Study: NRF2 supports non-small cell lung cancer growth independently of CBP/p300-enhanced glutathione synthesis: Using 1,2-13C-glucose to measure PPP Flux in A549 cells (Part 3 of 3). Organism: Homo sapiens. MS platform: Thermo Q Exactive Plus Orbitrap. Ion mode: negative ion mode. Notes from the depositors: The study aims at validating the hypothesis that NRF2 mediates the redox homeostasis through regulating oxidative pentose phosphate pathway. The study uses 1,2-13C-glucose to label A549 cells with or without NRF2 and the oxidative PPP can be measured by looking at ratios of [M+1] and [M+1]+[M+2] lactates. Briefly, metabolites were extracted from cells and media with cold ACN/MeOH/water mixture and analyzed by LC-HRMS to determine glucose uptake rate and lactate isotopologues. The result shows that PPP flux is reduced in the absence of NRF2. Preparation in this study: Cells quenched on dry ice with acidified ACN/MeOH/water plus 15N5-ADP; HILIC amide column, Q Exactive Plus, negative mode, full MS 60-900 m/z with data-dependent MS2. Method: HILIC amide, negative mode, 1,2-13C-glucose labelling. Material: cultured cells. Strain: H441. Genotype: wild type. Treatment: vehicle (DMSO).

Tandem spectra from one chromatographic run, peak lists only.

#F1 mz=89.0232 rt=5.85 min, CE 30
89.023:100 60.992:57 71.013:4 87.008:3 59.013:2

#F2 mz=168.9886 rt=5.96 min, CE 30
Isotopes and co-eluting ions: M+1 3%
168.989:100 78.958:4 150.969:3 125.096:2 77.014:2 125.061:1 97.064:1 127.051:1 59.013:1 95.980:1 105.978:1 106.047:1

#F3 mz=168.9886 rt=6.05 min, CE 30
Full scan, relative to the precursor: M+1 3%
168.989:100 78.958:4 150.970:3 125.096:2 77.014:1 59.013:1 96.960:1 97.065:1 96.968:1 57.033:1

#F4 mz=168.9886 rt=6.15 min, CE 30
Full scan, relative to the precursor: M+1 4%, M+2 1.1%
168.989:100 150.969:4 78.958:2 125.096:2 150.988:2 77.014:1 127.051:1 59.013:1 123.081:1 125.060:1 85.086:1 57.033:1 68.971:1

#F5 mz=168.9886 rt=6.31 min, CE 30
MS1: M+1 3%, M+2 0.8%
168.989:100 150.969:3 78.958:2 77.014:2 125.096:2 127.050:1 150.988:1 125.060:1 125.071:1 76.056:1

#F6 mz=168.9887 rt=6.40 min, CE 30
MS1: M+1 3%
168.989:100 150.968:3 78.958:2 125.096:2 77.014:1 59.013:1 95.979:1 52.053:1 78.065:1 57.033:1

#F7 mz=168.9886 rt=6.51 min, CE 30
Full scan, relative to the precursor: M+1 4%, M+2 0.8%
168.989:100 150.969:3 125.096:3 78.958:2 127.050:1 97.065:1 95.981:1 126.988:1 125.071:1 96.959:1 98.023:1 125.061:1 110.923:1

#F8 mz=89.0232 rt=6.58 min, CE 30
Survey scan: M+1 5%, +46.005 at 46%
89.023:100 60.992:6 71.013:4 87.008:3 59.013:3

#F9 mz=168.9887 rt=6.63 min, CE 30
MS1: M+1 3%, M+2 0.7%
168.989:100 150.969:4 125.096:3 78.958:2 77.015:1 125.060:1 127.050:1 108.899:1 51.962:1 96.959:1 149.846:1 149.860:1 108.907:1 61.037:1

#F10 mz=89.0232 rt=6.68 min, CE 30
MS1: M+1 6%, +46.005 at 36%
89.023:100 60.992:5 87.007:2 71.013:2 59.013:2

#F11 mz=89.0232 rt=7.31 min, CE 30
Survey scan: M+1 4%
89.023:100 71.013:3 87.008:3 73.255:1 76.695:1

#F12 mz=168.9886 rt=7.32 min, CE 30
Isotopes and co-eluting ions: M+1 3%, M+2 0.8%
168.989:100 126.988:3 125.096:2 150.969:2 78.958:1 127.050:1 125.008:1 97.065:1 59.013:1 77.871:1 95.981:1 94.958:1
